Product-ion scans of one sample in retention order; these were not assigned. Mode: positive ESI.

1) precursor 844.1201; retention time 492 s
69.0730 5.79
184.0821 2.90
205.9908 2.90
209.0823 2.90
211.9390 2.90
221.2772 2.90
266.0138 2.90
823.2873 14.48
823.4567 100.00
823.6261 90.09
823.7995 65.92
823.9689 8.69
827.7896 26.27
827.9635 72.75
828.1293 52.00
828.2870 33.30
828.4569 5.79
844.1078 5.79

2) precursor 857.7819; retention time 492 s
86.1006 8.67
129.1066 8.67
299.1374 8.67
566.6552 8.67
794.6682 8.67
810.7742 8.67
823.4647 8.67
823.6422 8.67
823.8076 8.67
825.1271 8.67
827.7856 17.33
827.9635 48.00
828.1293 76.17
828.2911 100.00
828.4650 97.51
828.6430 21.67
828.7927 21.67
828.9545 8.67

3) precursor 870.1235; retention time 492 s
70.0646 8.33
86.1006 8.33
271.7518 8.33
827.7896 8.33
827.9635 16.66
828.1455 12.50
828.2870 100.00
828.4691 38.40
828.6309 40.38
828.8049 16.66
828.9424 8.33
838.1000 8.33
838.4622 8.33
838.7796 8.33
841.1175 12.50
865.4694 12.50
865.6265 12.50
865.7836 16.66

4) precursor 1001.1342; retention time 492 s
44.0395 2.50
70.0658 2.50
91.9866 2.50
218.1463 2.50
240.0869 2.50
245.1457 2.50
384.6719 2.50
614.8772 2.50
624.7754 2.50
679.9338 2.50
827.9675 3.76
828.1334 2.50
828.2952 15.44
828.4569 6.26
828.6349 3.76
865.4487 3.76
897.1091 2.50
1001.1422 100.00

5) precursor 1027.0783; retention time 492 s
58.9198 3.33
84.8947 3.33
204.1011 3.33
227.0064 3.33
297.8845 3.33
320.3838 1.67
705.8988 3.33
983.5577 3.33
1000.9377 6.66
1001.1556 17.36
1001.3379 8.32
1001.5291 4.99
1001.7382 3.33
1004.2262 3.33
1007.5245 3.33
1013.5647 3.33
1024.1604 3.33
1027.0813 100.00

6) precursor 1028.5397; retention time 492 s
105.9375 13.33
184.0764 13.33
344.4164 13.33
378.2245 13.33
629.4033 13.33
939.1278 13.33
993.1408 26.66
993.3490 73.34
993.5483 100.00
993.7433 86.67
993.9648 26.66
994.1420 13.33
1001.2979 13.33
1002.1385 13.33
1002.4411 13.33
1005.3533 13.33
1005.5449 20.00
1005.7365 20.00

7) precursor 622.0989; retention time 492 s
44.0507 23.14
60.0437 34.72
70.0669 85.69
84.0859 95.61
86.1005 23.14
87.0577 34.72
101.0750 34.72
102.0608 57.86
104.0539 23.14
106.0517 100.00
129.1065 78.22
130.1080 23.14
185.1092 23.14
195.0815 23.14
199.0865 23.14
200.0832 34.72
213.0922 23.14
240.1389 34.72

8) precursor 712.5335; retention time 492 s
60.0437 43.46
84.0459 28.96
106.0546 100.00
120.0847 28.96
129.1065 43.46
173.1129 14.48
179.1238 14.48
184.0781 14.48
187.0762 28.96
217.0908 28.96
338.3167 28.96
480.3864 28.96
632.3500 28.96
655.5659 28.96
655.9762 28.96
658.9852 28.96
659.5698 28.96
706.4097 28.96

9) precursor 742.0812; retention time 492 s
85.0332 12.26
175.1250 6.13
179.8242 6.13
225.1614 6.13
227.1078 6.13
242.1336 6.13
256.0977 6.13
281.8072 6.13
303.7217 6.13
313.1001 6.13
324.6868 6.13
335.0392 6.13
341.9843 6.13
466.4189 12.26
658.9744 12.26
713.1078 12.26
717.9046 12.26
742.0761 100.00

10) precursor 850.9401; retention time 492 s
70.0693 20.90
72.0810 31.35
86.0992 100.00
104.0553 20.90
141.8339 20.90
159.9666 20.90
217.1487 20.90
223.1226 20.90
287.1523 68.90
324.1628 31.35
741.9230 31.35
742.4207 31.35
834.2790 31.35
834.4454 41.80
834.6200 52.25
834.7905 41.80
834.9448 31.35
850.9394 31.35

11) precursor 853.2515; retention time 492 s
69.0694 39.99
86.1018 100.00
172.1269 20.00
174.0665 20.00
189.8641 20.00
199.0806 20.00
204.2314 20.00
204.8424 20.00
218.0630 20.00
287.1547 60.01
814.1141 39.99
823.7946 39.99
823.9599 39.99
824.1415 39.99
827.9666 39.99
828.6946 39.99
834.8027 39.99
836.7854 60.01

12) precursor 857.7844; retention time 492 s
81.0758 11.78
86.0992 11.78
268.2346 5.89
287.8315 5.89
560.0267 11.78
808.1743 11.78
823.7946 11.78
827.9585 11.78
828.1203 34.79
828.2861 100.00
828.4560 82.18
828.6340 31.98
828.7999 23.56
828.9576 11.78
838.6158 11.78
841.7648 17.68
842.1277 11.78
857.7748 11.78

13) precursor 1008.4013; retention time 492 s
214.1501 3.85
287.1619 3.85
295.1157 1.93
300.1320 1.93
310.1009 1.93
325.1225 17.70
487.1838 17.70
649.2410 7.70
667.2582 5.78
811.3336 5.78
829.3421 3.85
990.0994 3.85
992.5463 3.85
992.9360 3.85
993.1441 75.88
993.3523 100.00
993.5428 41.26
993.7554 7.70

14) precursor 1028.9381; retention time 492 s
184.0781 11.96
234.8437 11.96
241.1396 11.96
325.1174 23.93
339.8306 11.96
364.7031 11.96
385.6644 11.96
487.2025 23.93
649.2553 23.93
970.1334 23.93
988.7511 35.89
993.3434 23.93
993.5339 47.85
993.7510 100.00
993.9548 59.81
994.1586 35.89
1009.3531 23.93
1009.9426 23.93

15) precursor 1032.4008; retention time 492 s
204.0969 18.46
222.1077 100.00
298.0321 18.46
325.1301 27.69
366.1484 36.91
384.1728 36.91
487.1838 18.46
528.2116 27.69
546.2242 18.46
569.7667 18.46
690.2769 27.69
708.2897 18.46
852.3174 36.91
870.3622 66.80
993.3523 18.46
993.7466 36.91
993.9548 27.69
1014.3824 36.91

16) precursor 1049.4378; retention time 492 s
86.0979 8.48
204.0989 12.73
222.0993 56.15
325.1275 34.35
366.1565 12.73
384.1672 34.13
487.1869 16.97
528.2051 16.97
546.2308 21.22
649.2410 16.97
690.2769 12.73
708.2785 37.38
811.2896 12.73
852.3133 37.57
870.3332 71.29
993.5516 12.73
1014.3914 61.62
1032.3972 100.00

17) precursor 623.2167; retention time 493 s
55.9369 33.33
70.0669 33.33
86.0992 100.00
101.0792 33.33
102.0565 33.33
106.0546 66.65
115.0925 66.65
129.1065 66.65
136.0741 33.33
160.1568 33.33
170.0571 33.33
177.8715 33.33
179.8864 33.33
183.1183 33.33
183.8246 33.33
211.0824 33.33
217.0949 33.33
539.2310 66.65

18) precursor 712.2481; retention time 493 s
60.0459 50.00
70.0646 50.00
86.0979 50.00
101.0764 50.00
102.0565 50.00
106.0532 100.00
160.9457 25.00
165.1087 25.00
168.9592 25.00
187.0819 25.00
188.9473 25.00
217.0887 50.00
226.1219 25.00
244.9365 50.00
612.3665 50.00
658.9744 50.00
659.1692 75.00
712.2449 50.00

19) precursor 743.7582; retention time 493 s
60.0448 10.50
70.0669 15.75
84.0846 10.50
86.1005 10.50
106.0517 26.25
136.0725 15.75
184.0838 10.50
188.9164 10.50
232.0886 10.50
241.8319 10.50
244.7254 10.50
326.1851 10.50
330.1669 10.50
410.0495 10.50
508.0304 61.77
604.0483 100.00
622.0728 30.76
743.7692 26.25

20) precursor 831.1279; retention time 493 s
54.8928 5.92
80.0553 5.92
86.1005 5.92
104.0496 5.92
129.1001 5.92
130.0568 5.92
136.0725 5.92
383.7900 5.92
435.3140 5.92
471.3182 5.92
509.9391 5.92
604.0621 5.92
655.9690 5.92
669.6818 5.92
743.7654 11.85
744.0912 8.88
828.1324 8.88
831.1279 100.00

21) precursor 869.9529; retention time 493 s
86.0965 12.87
204.0928 12.87
222.1056 27.71
384.1728 17.46
827.9423 9.65
828.1365 12.87
828.2902 9.65
828.4600 29.57
828.6340 9.65
830.7795 9.65
830.9618 12.87
831.1198 12.87
831.4480 28.49
831.6182 100.00
831.7762 70.75
865.2823 37.06
865.6338 12.87
865.7909 12.87

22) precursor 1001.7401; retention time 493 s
75.8861 5.69
106.0228 5.69
124.0267 5.69
184.0762 5.69
194.1443 5.69
215.1837 5.69
217.1405 11.38
245.1499 5.69
246.1499 5.69
396.2122 5.69
502.4139 5.69
790.4891 5.69
827.7806 5.69
827.9626 5.69
828.1365 11.38
828.4681 8.54
865.2947 8.54
1001.7459 100.00

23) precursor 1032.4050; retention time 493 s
163.0618 20.84
204.0909 32.86
222.1056 61.72
325.1174 18.36
366.1565 16.20
384.1617 32.25
487.1838 12.96
528.2213 9.72
546.2209 27.15
690.2880 12.96
708.2823 20.37
852.3625 19.75
870.3249 48.61
997.7378 9.72
1001.5724 9.72
1001.9283 29.93
1014.3690 34.72
1032.4062 100.00

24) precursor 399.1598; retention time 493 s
48.9136 1.12
56.0505 3.35
61.0147 2.24
69.0344 2.24
71.0432 1.12
74.0633 3.35
84.0499 2.24
88.0334 1.12
97.0316 56.79
102.0566 35.18
103.0243 1.12
110.0574 1.12
136.0660 86.82
145.0438 4.47
163.0458 4.47
250.1038 100.00
264.1009 2.24
298.1076 12.30

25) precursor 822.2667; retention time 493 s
97.0316 34.72
102.0566 46.29
136.0660 100.00
180.0336 11.57
184.0687 11.57
197.8730 11.57
213.2176 11.57
240.1413 11.57
247.0152 11.57
250.1083 68.07
253.1289 11.57
262.2473 11.57
264.0941 11.57
291.8153 11.57
295.9592 11.57
298.1125 11.57
819.5412 23.14
822.2712 57.86

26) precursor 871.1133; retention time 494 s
46.9223 14.28
70.0693 14.28
72.0811 14.28
83.8657 14.28
204.0910 21.42
222.1184 14.28
223.1039 14.28
289.8715 14.28
307.1582 14.28
332.7079 14.28
385.1764 14.28
528.6321 14.28
822.0698 35.72
822.2632 100.00
822.4607 35.72
828.1210 21.42
828.2990 21.42
853.3442 21.42

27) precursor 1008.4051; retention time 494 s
72.8828 10.35
184.0859 10.35
307.1089 10.35
325.1278 84.96
485.7151 10.35
487.1905 100.00
649.2523 78.56
667.2515 10.35
811.3103 20.69
828.1332 10.35
828.2949 25.85
828.4567 15.52
828.6145 15.52
829.3024 10.35
838.4620 10.35
863.7873 10.35
871.5035 10.35
973.3586 10.35

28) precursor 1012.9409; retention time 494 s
70.0658 5.80
125.8443 5.80
275.3150 2.90
317.7103 2.90
373.0464 5.80
796.8920 5.80
811.2823 5.80
989.8703 5.80
990.6929 5.80
992.5074 5.80
993.1583 5.80
993.3488 100.00
993.5481 42.53
993.7430 52.20
993.9601 11.60
1002.5343 5.80
1007.9303 5.80
1008.5149 5.80

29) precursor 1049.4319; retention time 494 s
204.0910 21.26
222.1037 74.71
325.1329 15.95
366.1541 15.95
384.1566 26.59
487.1750 26.59
528.2056 21.26
546.2182 26.59
649.2523 15.95
708.2867 31.40
852.3223 26.59
870.3588 77.98
993.3444 15.95
993.5659 15.95
993.7696 15.95
1013.3273 15.95
1014.3923 55.96
1032.4072 100.00

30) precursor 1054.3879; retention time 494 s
191.0784 0.89
506.7013 0.89
651.3166 0.89
665.3724 0.89
683.5480 0.89
735.9907 0.89
783.5312 0.89
821.4977 0.89
852.3387 0.89
870.3506 0.89
893.3035 0.89
918.3515 0.89
1026.5947 0.89
1032.4072 1.33
1049.4967 0.89
1049.7380 0.89
1054.3785 100.00

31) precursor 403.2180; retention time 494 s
45.0742 14.00
64.0428 14.00
136.0660 14.00
185.0921 14.00
187.1186 14.00
244.1741 14.00
258.1939 100.00
305.0215 21.00
314.9857 14.00
331.1511 14.00
332.1390 28.00
337.4129 14.00
349.1796 21.00
357.2352 14.00
359.2275 21.00
385.2068 14.00
386.2501 14.00
403.2201 35.01

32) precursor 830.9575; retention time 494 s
73.9001 4.13
86.0979 8.26
129.1082 8.26
147.1229 4.13
184.0783 4.13
204.0890 4.13
264.2060 4.13
274.1130 4.13
298.0445 4.13
298.2022 4.13
404.8472 4.13
408.2902 4.13
479.2602 4.13
523.7642 4.13
621.6562 4.13
810.4659 6.19
828.1170 8.26
830.9545 100.00

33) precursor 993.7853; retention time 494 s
129.1050 80.73
830.6223 49.13
830.7964 61.42
830.9585 74.58
831.4568 100.00
972.5345 49.13
972.7186 49.13
990.3391 49.13
990.4850 49.13
990.6841 61.42

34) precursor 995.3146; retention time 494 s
73.0664 4.86
84.0808 4.86
97.0912 4.86
101.0426 4.86
129.1050 9.72
167.2066 4.86
204.0991 4.86
240.2045 4.86
276.7065 7.29
357.2113 4.86
371.7474 4.86
458.0107 4.86
520.3860 4.86
575.2113 4.86
594.6492 4.86
993.5526 78.12
993.7474 100.00
995.3164 77.93

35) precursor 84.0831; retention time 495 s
40.9661 14.64
42.0398 17.08
43.0426 17.08
49.0355 14.64
50.9212 14.64
51.9472 14.64
53.9226 14.64
55.0554 17.08
56.0505 100.00
57.9369 14.64
60.9883 14.64
62.9799 14.64
65.0397 17.08
65.9541 14.64
67.0555 34.16
69.0624 34.16
75.0705 17.08
84.0846 85.35

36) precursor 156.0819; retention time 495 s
41.0389 1.33
56.0505 11.80
66.0341 2.61
68.0512 6.21
81.0455 8.26
82.0544 21.50
83.0619 72.51
84.0820 4.30
93.0476 40.50
95.0620 11.08
110.0750 100.00
111.0547 1.36

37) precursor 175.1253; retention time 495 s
60.0568 8.50
70.0669 100.00
71.0503 1.33
72.0823 1.82
116.0716 2.47
130.1017 2.62

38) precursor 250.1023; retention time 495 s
57.0343 1.82
60.0579 7.59
70.0658 100.00
71.0515 2.73
72.0858 1.82
76.0220 1.82
81.0354 1.82
97.0302 3.64
101.0609 1.82
112.0210 1.82
114.1056 1.82
116.0776 2.73
130.1049 2.73
136.0659 3.64
158.0969 1.82
162.0817 1.82
186.0282 1.82
250.1014 2.73

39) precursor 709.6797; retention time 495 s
60.0459 25.42
86.0966 12.93
102.0580 16.47
106.0532 100.00
129.1049 15.88
635.1523 26.93
635.3506 13.66
635.5490 14.99
655.5768 42.11
655.7712 95.21
655.9799 61.18
656.1779 29.42
657.9683 17.02
661.3722 26.71
661.5710 32.35
707.2468 25.54
707.3888 44.80
707.5421 18.10

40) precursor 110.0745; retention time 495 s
42.0371 2.25
43.0398 2.25
43.9677 2.25
48.9263 2.25
54.0331 4.50
55.0460 2.25
56.0505 100.00
63.0937 2.25
65.0442 4.50
66.0363 16.81
67.9203 2.25
69.0484 2.25
71.9701 2.25
81.0468 9.00
82.0544 28.27
83.0619 43.99
93.0476 15.31
110.0750 9.00

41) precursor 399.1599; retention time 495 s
56.0505 5.52
61.0103 1.53
74.0596 2.66
84.0485 1.23
97.0316 35.67
102.0580 29.91
136.0659 58.45
145.0369 3.18
163.0493 3.13
250.1014 100.00
264.1099 1.23
298.1074 8.38

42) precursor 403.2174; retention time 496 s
72.0858 11.29
84.0820 11.29
97.0316 16.93
102.0608 16.93
136.0659 31.45
187.1108 28.22
250.0992 70.56
258.1960 100.00
286.1555 16.93
287.0191 16.93
290.1681 16.93
305.0287 16.93
332.1414 37.08
349.1767 16.93
357.2323 16.93
359.2326 32.67
385.2038 16.93
403.2142 41.53

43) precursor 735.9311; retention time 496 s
70.0669 77.59
72.0787 14.05
86.0979 23.41
106.0546 14.05
169.1383 23.41
185.0939 18.73
189.0923 9.36
217.0908 18.73
240.1455 14.05
330.1772 23.41
436.2823 18.73
564.3754 14.05
610.1255 53.52
610.3755 100.00
610.6185 14.05
713.8851 14.05
724.8993 30.76
725.4102 23.41

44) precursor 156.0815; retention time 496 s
56.0505 9.83
66.0364 2.26
68.0501 4.88
81.0468 10.05
82.0545 20.23
83.0633 65.38
93.0477 38.99
95.0635 8.89
110.0751 100.00
111.0563 1.29

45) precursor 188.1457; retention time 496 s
42.0353 5.55
56.0495 7.71
58.0675 8.15
59.0623 3.14
67.0544 2.51
69.0695 7.26
72.0835 18.54
82.0545 3.67
83.0620 8.42
84.0834 100.00
86.0979 6.45
93.0490 8.60
100.0772 13.53
110.0751 18.27
112.1148 3.14
129.1082 3.94
143.1258 3.14
183.1547 3.67

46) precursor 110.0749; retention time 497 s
42.0362 9.34
43.0426 3.12
45.0298 6.23
54.0320 3.12
55.0418 3.12
56.0505 81.45
57.0184 3.12
66.0352 26.42
67.0428 9.34
69.0449 6.23
71.9522 3.12
77.0412 3.12
81.0467 30.13
82.0544 41.24
83.0632 100.00
88.8634 3.12
93.0462 26.71
110.0764 12.46

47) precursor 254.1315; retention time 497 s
57.0173 50.00
59.0493 100.00
69.0378 50.00
70.0728 50.00
73.0279 50.00
82.0570 100.00
86.0887 50.00
87.0472 100.00
88.0439 100.00
93.0476 50.00
95.0510 50.00
98.9863 50.00
104.0725 50.00
107.0905 50.00
112.0805 50.00
115.9943 50.00
209.1776 100.00
219.1185 100.00

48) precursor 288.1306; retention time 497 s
81.0353 14.48
88.0782 14.48
98.9849 14.48
101.0877 7.24
106.0879 14.48
110.0764 100.00
129.0745 14.48
147.1193 14.48
154.0534 14.48
156.0817 28.96
168.9665 14.48
175.0785 14.48
179.0373 14.48
186.9762 14.48
190.1023 14.48
208.1301 14.48
211.0130 21.73
228.9796 14.48

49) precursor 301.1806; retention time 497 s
70.0728 19.18
72.0798 47.95
85.0772 100.00
98.0628 9.59
104.1012 9.59
110.0705 9.59
112.9227 9.59
119.8769 19.18
121.0770 9.59
130.9381 9.59
137.0710 9.59
146.0321 38.35
156.1537 38.35
180.9813 28.76
211.1028 19.18
218.9376 19.18
230.1017 19.18
257.1829 28.76

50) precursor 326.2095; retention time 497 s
56.0484 25.00
57.0747 75.00
59.0525 50.00
72.0822 25.00
85.0811 50.00
88.0399 50.00
91.0963 25.00
104.1126 25.00
109.1025 25.00
117.0943 25.00
122.0765 25.00
127.0468 25.00
129.9622 25.00
133.1733 25.00
138.0617 25.00
146.9847 100.00
183.1069 50.00
206.0712 50.00

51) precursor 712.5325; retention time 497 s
60.0459 50.00
84.0485 50.00
86.0965 50.00
101.0722 50.00
106.0503 100.00
146.9881 25.00
155.9378 25.00
159.0862 25.00
165.0870 25.00
177.8939 25.00
179.2103 25.00
184.0762 25.00
366.3716 50.00
423.1610 50.00
627.5986 50.00
640.1630 50.00
659.3676 50.00
659.5696 50.00

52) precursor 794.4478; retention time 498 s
70.0693 2.71
129.1033 2.71
167.0829 2.71
184.0743 2.71
211.1273 2.71
220.8778 2.71
247.8284 2.71
284.9323 2.71
342.9778 2.71
382.9314 2.71
424.2255 2.71
426.2223 2.71
433.2755 2.71
434.8596 2.71
437.2572 2.71
459.8648 2.71
467.3480 2.71
794.4572 100.00

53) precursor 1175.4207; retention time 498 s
204.0888 0.73
794.4374 1.22
794.7860 0.98
1171.7655 0.73
1175.4244 100.00

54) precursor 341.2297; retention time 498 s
75.0096 50.00
86.1005 50.00
87.1023 50.00
91.0668 50.00
98.9905 100.00
103.0913 50.00
109.0335 50.00
127.0453 100.00
129.8533 50.00
130.8964 50.00
169.9655 50.00
178.9208 50.00
237.9379 100.00
242.9391 100.00
244.1827 100.00
262.9509 100.00
263.9568 100.00
323.0504 100.00

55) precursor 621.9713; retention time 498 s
60.0492 39.99
70.0658 60.01
84.0846 60.01
101.0750 60.01
102.0580 39.99
106.0517 100.00
129.1081 79.98
183.1526 20.00
184.0781 20.00
185.9687 20.00
195.0933 20.00
195.2013 20.00
199.0766 20.00
202.1061 20.00
226.1219 60.01
240.1390 39.99
241.1462 39.99
585.2889 39.99

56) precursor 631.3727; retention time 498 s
55.0575 33.33
70.0658 100.00
72.0799 33.33
86.0966 66.65
101.0750 33.33
106.0532 33.33
140.0155 33.33
151.1680 33.33
157.0965 33.33
173.0427 33.33
202.0741 33.33
217.0846 33.33
221.1140 33.33
240.1433 33.33
266.1281 33.33
284.1785 33.33
287.9293 33.33
297.1255 33.33

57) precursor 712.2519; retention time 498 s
70.0658 33.33
71.9856 33.33
102.0537 66.65
106.0546 100.00
119.9954 33.33
129.1145 33.33
217.0867 33.33
262.7230 33.33
280.2452 33.33
291.2152 33.33
303.3105 33.33
377.4346 33.33
382.8517 33.33
388.3933 33.33
453.1748 33.33
519.3602 33.33
556.3214 33.33
566.7015 33.33

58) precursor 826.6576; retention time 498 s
104.0180 100.00
147.1160 100.00
233.0853 100.00
238.1200 100.00
268.1610 100.00
288.1797 100.00
379.4687 100.00
420.3471 100.00
428.9890 100.00
443.8175 100.00
510.2248 100.00
558.0630 100.00
633.4780 100.00
649.3879 100.00
655.5588 100.00
659.1729 100.00
697.3771 100.00
700.3121 100.00

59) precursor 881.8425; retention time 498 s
46.9280 25.00
86.1031 25.00
118.0941 25.00
152.9061 25.00
204.2576 25.00
216.8796 25.00
235.9390 25.00
256.8901 25.00
292.1441 25.00
300.6996 25.00
303.7389 25.00
396.9120 25.00
427.8487 25.00
504.7982 50.00
712.0988 50.00
826.4510 50.00
826.6368 100.00
826.9601 50.00

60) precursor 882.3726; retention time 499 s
70.0705 50.00
86.0979 50.00
89.0622 50.00
100.8801 50.00
114.8484 50.00
132.9415 50.00
184.9792 50.00
249.0091 50.00
251.2919 50.00
475.6577 50.00
487.2273 100.00
501.8880 50.00
504.1448 50.00
552.2516 50.00
552.5919 50.00
597.5620 50.00
638.3403 50.00
645.5758 50.00

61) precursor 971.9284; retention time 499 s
104.0309 33.33
150.8555 33.33
198.2269 33.33
204.0949 33.33
269.0293 33.33
310.7843 33.33
399.2056 33.33
428.0435 33.33
496.6627 33.33
511.2030 33.33
522.8057 33.33
592.5533 33.33
593.5526 33.33
594.2822 33.33
604.7774 33.33
608.2870 33.33
882.9287 66.65
883.1208 100.00

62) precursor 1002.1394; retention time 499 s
116.8405 50.00
146.1510 100.00
147.0461 50.00
149.8422 50.00
163.8416 50.00
186.0742 50.00
217.2710 50.00
218.0236 50.00
225.9740 50.00
238.8188 50.00
245.2995 50.00
323.1313 50.00
363.3196 50.00
371.2460 50.00
395.0634 50.00
510.4185 100.00
972.0430 100.00
1002.1287 100.00

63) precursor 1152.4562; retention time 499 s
219.8765 25.00
221.1997 25.00
265.2462 25.00
274.9231 25.00
322.2552 25.00
325.1225 50.00
333.2385 25.00
333.9084 50.00
341.1610 25.00
487.1839 75.00
649.2518 75.00
811.3097 50.00
973.3711 50.00
1001.9374 75.00
1002.1465 50.00
1002.3289 100.00
1002.5157 50.00
1152.4443 50.00

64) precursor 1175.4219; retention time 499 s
56.0726 1.21
146.0186 1.21
163.8758 1.21
188.7890 1.21
243.2743 1.21
267.2412 1.21
280.3323 1.21
417.2525 1.21
426.0599 1.21
439.9357 1.21
477.2253 1.21
481.8477 1.21
484.8819 1.21
487.2056 2.43
504.1985 1.21
524.3686 1.21
567.8329 2.43
1175.4200 100.00

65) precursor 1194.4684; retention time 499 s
200.7717 6.90
204.0929 13.79
210.0811 6.90
220.9698 6.90
222.1119 20.69
239.0621 6.90
325.1327 13.79
366.1566 13.79
384.1618 20.69
546.2473 13.79
708.3011 13.79
870.3541 13.79
905.2338 13.79
1014.4005 13.79
1032.3883 20.69
1175.4200 100.00
1176.4755 27.59
1194.4806 44.51

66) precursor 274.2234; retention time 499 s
56.0505 16.21
60.9060 1.86
67.0578 7.44
72.0822 1.86
82.0468 1.86
84.0833 100.00
99.0493 1.86
102.0622 3.72
110.0868 1.86
112.1162 5.58
114.0936 3.72
123.0505 1.86
124.0252 1.86
125.0729 1.86
126.0998 1.86
175.1232 3.72
200.1349 3.72
257.1920 3.72

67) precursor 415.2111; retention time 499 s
97.0274 50.00
136.0610 50.00
226.9469 50.00
231.9666 50.00
234.0991 50.00
238.0506 50.00
248.0852 50.00
253.9657 50.00
257.1109 50.00
260.2505 42.85
268.0482 50.00
322.1922 50.00
323.3208 50.00
327.0513 50.00
335.7084 50.00
346.6890 100.00
358.8625 50.00
361.1423 50.00

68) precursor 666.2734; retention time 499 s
50.9874 50.00
68.9095 50.00
70.0669 100.00
115.0714 50.00
123.9407 50.00
130.0456 50.00
136.0627 100.00
141.0718 50.00
145.0843 50.00
163.0744 50.00
194.0602 50.00
234.0841 50.00
263.7103 50.00
325.1352 50.00
428.0609 100.00
430.0609 100.00
526.0950 100.00
544.0849 100.00

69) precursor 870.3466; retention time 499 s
70.0646 100.00
120.0847 66.65
198.9478 33.33
204.0929 66.65
206.0632 33.33
217.2109 33.33
221.0805 33.33
222.0993 33.33
237.7992 33.33
250.9445 33.33
251.1716 33.33
265.2141 66.65
297.9812 33.33
299.1274 33.33
300.2611 33.33
690.2622 66.65
823.9479 66.65
848.0845 66.65

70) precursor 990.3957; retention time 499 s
293.9629 25.00
296.9656 25.00
302.3053 25.00
314.2675 25.00
325.1276 100.00
415.1852 50.00
487.1901 100.00
502.1053 50.00
628.3735 50.00
649.2554 75.00
708.5817 50.00
726.9136 50.00
774.2233 50.00
828.2863 50.00
828.6220 50.00
865.6257 50.00
870.4826 50.00
973.3711 50.00

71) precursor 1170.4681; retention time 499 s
163.0654 6.82
325.1225 62.99
341.6908 6.82
451.1606 6.82
487.1808 77.44
505.1962 6.82
547.1937 6.82
649.2482 100.00
650.2513 6.82
667.2656 10.23
811.3097 87.01
829.3058 22.24
928.1039 6.82
973.3711 75.15
991.3779 21.59
1104.1499 6.82
1135.4373 29.86
1153.4417 45.95

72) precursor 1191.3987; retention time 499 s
52.0303 50.00
235.9887 25.00
250.0592 25.00
251.8826 25.00
260.8357 25.00
355.9956 25.00
487.1560 50.00
560.1998 50.00
642.6832 50.00
649.2411 100.00
706.4322 50.00
811.2977 75.00
973.3448 75.00
1024.9150 50.00
1135.4703 50.00
1148.1641 50.00
1170.4913 50.00
1191.3837 100.00

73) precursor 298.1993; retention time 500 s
56.0494 3.36
60.0905 6.71
61.0146 6.71
67.0566 10.07
70.0645 6.71
74.0232 3.36
84.0819 100.00
85.0694 10.07
130.0855 6.71
136.0674 10.07
136.9360 10.07
144.1411 6.71
165.0941 6.71
166.1086 6.71
178.1057 6.71
193.1155 20.54
234.1182 6.71
239.1249 13.43

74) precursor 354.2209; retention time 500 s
97.0315 30.00
122.0360 10.00
122.8930 10.00
130.0727 10.00
136.0724 10.00
136.9344 10.00
147.8873 10.00
149.9367 10.00
154.0969 10.00
171.1197 10.00
173.9292 10.00
219.0746 20.00
276.8182 20.00
285.9032 100.00
312.9208 20.00
313.9185 30.00
340.9297 39.99
341.9269 20.00

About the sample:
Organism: Homo sapiens
MS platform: ABI Sciex 6600 TripleTOF
Study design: Untargeted metabolomics of MCF-7 breast cancer cells comparing control cells with YEATS4 knockdown cells. The study tests how this histone crotonylation reader affects fatty acid metabolism. Pooled QC samples were also run.
Material: breast cancer cells
Strain: MCF-7
Genotype: wild type
Run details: chromatography: Reversed phase; ACQUITY UPLC BEH Amide (100 x 2.1mm,1.7um)
Project: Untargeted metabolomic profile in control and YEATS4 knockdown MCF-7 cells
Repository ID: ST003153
